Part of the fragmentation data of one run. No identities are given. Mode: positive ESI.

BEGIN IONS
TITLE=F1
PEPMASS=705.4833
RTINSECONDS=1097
563.5295 76
565.5826 83
605.5381 81
608.4893 58
658.6020 77
685.2881 66
685.7121 100
686.7677 91
687.1974 79
687.5801 66
END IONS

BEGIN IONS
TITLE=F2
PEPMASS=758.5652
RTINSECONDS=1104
568.1478 44
699.4769 43
710.5378 35
711.7750 41
717.3652 36
728.2991 40
739.0071 38
739.4863 100
740.4754 53
755.6796 57
END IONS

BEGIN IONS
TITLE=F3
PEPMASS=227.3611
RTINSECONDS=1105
100.0499 6
164.9532 5
166.0045 6
176.8972 5
182.9922 100
189.0219 5
202.8714 13
209.1116 7
224.8032 4
225.7840 5
END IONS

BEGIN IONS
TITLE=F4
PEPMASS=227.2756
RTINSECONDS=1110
165.0105 6
173.0844 3
183.0496 100
201.8957 34
202.8882 14
203.0199 4
205.8031 4
209.0555 22
225.0219 3
225.2769 4
END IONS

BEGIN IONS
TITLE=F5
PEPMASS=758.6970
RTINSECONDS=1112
698.8170 43
711.4830 61
713.4885 47
718.2211 100
721.0665 55
726.5704 53
734.8283 67
738.6389 81
739.0198 56
739.4494 43
END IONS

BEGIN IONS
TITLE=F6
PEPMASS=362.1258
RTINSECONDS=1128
171.9917 30
199.9509 47
217.9059 12
218.9299 16
261.8816 12
289.8644 100
317.8282 26
344.0129 39
346.2723 12
359.9151 15
END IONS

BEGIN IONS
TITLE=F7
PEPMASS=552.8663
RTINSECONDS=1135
361.8775 100
362.8720 13
490.6930 12
491.2055 12
492.0074 17
492.4762 15
492.7425 13
493.2132 19
494.9414 10
523.4742 15
END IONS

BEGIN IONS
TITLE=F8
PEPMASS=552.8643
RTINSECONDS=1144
336.7411 77
361.8849 100
473.0612 48
475.7717 48
491.9215 53
494.2122 52
523.6750 58
524.3381 57
536.0263 62
550.5624 46
END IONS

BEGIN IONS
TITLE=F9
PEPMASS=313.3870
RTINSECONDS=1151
137.0433 82
149.0442 63
237.0328 80
238.1543 67
239.0949 100
257.2003 85
268.0428 50
289.2719 52
291.7237 50
295.1859 84
END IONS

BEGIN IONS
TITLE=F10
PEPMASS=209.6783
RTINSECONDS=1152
104.9901 17
130.9898 23
133.0532 62
134.9907 50
149.0042 31
163.0802 50
167.1010 13
186.8119 100
190.9773 85
208.0532 30
END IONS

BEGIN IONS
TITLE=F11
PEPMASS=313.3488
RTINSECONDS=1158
109.1169 56
121.9280 18
123.0538 54
151.1374 48
215.1909 18
239.0959 27
257.2627 51
258.1248 18
295.2014 100
295.8718 25
END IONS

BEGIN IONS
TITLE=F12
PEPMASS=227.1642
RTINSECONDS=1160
151.0387 13
167.0219 10
183.0142 100
184.8946 12
186.9286 62
197.2405 11
201.9894 32
208.8392 10
209.0374 13
209.2178 14
END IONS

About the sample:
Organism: Fungi
Acquired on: amaZon X
Preparation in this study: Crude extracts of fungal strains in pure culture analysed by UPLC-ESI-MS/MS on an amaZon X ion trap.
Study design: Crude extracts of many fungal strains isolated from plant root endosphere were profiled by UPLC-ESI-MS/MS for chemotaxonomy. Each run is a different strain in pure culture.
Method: UPLC-ESI-MS/MS, amaZon X
Material: crude extract of pure fungal culture
Setting: root endosphere isolate
Project: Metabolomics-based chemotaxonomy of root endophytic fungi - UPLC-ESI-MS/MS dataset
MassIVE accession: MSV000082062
